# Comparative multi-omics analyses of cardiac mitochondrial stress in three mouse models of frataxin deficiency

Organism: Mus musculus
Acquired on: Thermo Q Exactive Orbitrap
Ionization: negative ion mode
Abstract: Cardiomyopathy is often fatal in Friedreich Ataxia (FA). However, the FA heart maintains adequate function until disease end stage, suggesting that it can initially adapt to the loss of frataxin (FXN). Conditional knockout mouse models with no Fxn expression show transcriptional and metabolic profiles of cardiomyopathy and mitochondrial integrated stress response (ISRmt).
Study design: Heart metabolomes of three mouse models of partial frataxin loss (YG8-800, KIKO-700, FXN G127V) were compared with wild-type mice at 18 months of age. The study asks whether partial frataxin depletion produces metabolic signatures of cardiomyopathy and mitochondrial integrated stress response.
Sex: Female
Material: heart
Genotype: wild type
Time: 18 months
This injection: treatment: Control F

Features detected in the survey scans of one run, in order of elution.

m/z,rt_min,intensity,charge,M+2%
119.025,2.22,2.2e4,-,-
91.004,2.22,2.2e4,-,-
211.170,2.22,2.0e4,-,-
149.977,2.22,1.6e4,-,-
239.165,2.24,4.1e4,-,-
309.171,2.24,3.4e4,-,-
231.943,2.24,1.8e4,-,-
225.926,2.24,1.7e4,-,-
601.307,2.26,6.3e4,1,-
517.286,2.26,4.8e4,-,-
274.112,2.26,4.5e4,-,-
404.015,2.26,2.3e4,-,-
243.160,2.26,1.8e4,-,-
151.021,2.26,1.6e4,-,-
166.025,2.26,1.6e4,-,-
138.039,2.26,1.6e4,-,-
185.154,2.28,9.5e4,-,-
473.260,2.28,5.8e4,-,-
197.154,2.28,5.7e4,-,-
201.149,2.28,5.1e4,-,-
557.281,2.28,5.0e4,-,-
195.139,2.28,3.3e4,-,-
295.122,2.28,2.9e4,-,-
124.984,2.28,2.4e4,-,-
204.924,2.28,2.2e4,-,-
231.160,2.28,2.1e4,-,-
160.025,2.28,1.9e4,-,-
151.040,2.30,1.5e5,-,-
209.118,2.30,1.2e5,-,-
130.042,2.30,6.5e4,-,-
215.165,2.30,5.8e4,-,-
277.976,2.30,5.5e4,-,-
279.973,2.30,4.4e4,-,-
121.041,2.30,4.3e4,-,-
513.254,2.30,3.2e4,-,-
84.991,2.30,1.9e4,-,-
109.008,2.32,4.2e4,-,-
149.945,2.32,3.6e4,-,-
177.048,2.32,2.6e4,-,-
118.030,2.32,1.9e4,-,-
212.056,2.32,1.7e4,-,-
128.040,2.32,1.6e4,-,-
193.123,2.32,1.5e4,-,-
143.021,2.32,1.5e4,-,-
429.233,2.35,4.9e4,-,-
223.020,2.35,4.7e4,-,-
183.139,2.35,3.6e4,-,-
251.129,2.35,2.5e4,-,-
255.010,2.35,2.5e4,-,-
138.028,2.35,1.7e4,-,-
213.149,2.37,9.4e4,-,-
126.970,2.37,2.0e4,-,-
170.028,2.37,1.9e4,-,-
166.062,2.37,1.6e4,-,-
272.096,2.39,4.6e4,-,-
162.982,2.39,4.5e4,-,-
385.208,2.39,3.5e4,-,-
101.981,2.39,2.7e4,-,-
118.992,2.41,2.3e4,-,-
205.035,2.41,1.9e4,-,-
231.087,2.41,1.6e4,-,-
253.144,2.43,6.1e4,-,-
130.042,2.43,5.6e4,-,-
229.144,2.43,2.8e4,-,-
260.096,2.43,2.7e4,-,-
218.103,2.43,1.8e4,-,-
243.196,2.43,1.5e4,-,-
185.118,2.45,1.1e5,-,-
169.123,2.45,4.1e4,-,-
227.041,2.45,3.4e4,-,-
322.037,2.45,2.3e4,-,-
97.041,2.45,2.1e4,-,-
235.046,2.45,2.0e4,-,-
195.102,2.45,1.7e4,-,-
109.001,2.47,3.3e4,-,-
167.107,2.47,1.7e4,-,-
215.129,2.50,3.6e4,-,-
249.032,2.50,2.8e4,-,-
321.044,2.52,6.1e4,-,-
217.144,2.52,1.9e4,-,-
159.041,2.52,1.7e4,-,-
173.118,2.54,1.1e5,-,-
251.088,2.54,9.0e4,-,-
130.061,2.54,2.0e4,-,-
179.056,2.54,1.8e4,-,-
217.035,2.54,1.8e4,-,-
100.012,2.54,1.8e4,-,-
112.012,2.54,1.7e4,-,-
187.134,2.56,1.0e5,-,-
121.041,2.56,4.2e4,-,-
183.102,2.56,3.7e4,-,-
282.098,2.56,2.0e4,-,-
183.077,2.56,1.8e4,-,-
258.080,2.56,1.6e4,-,-
154.025,2.58,4.5e4,-,-
108.997,2.58,2.9e4,-,-
150.044,2.58,2.1e4,-,-
201.077,2.58,1.8e4,-,-
160.061,2.58,1.6e4,-,-
227.129,2.58,1.6e4,-,-
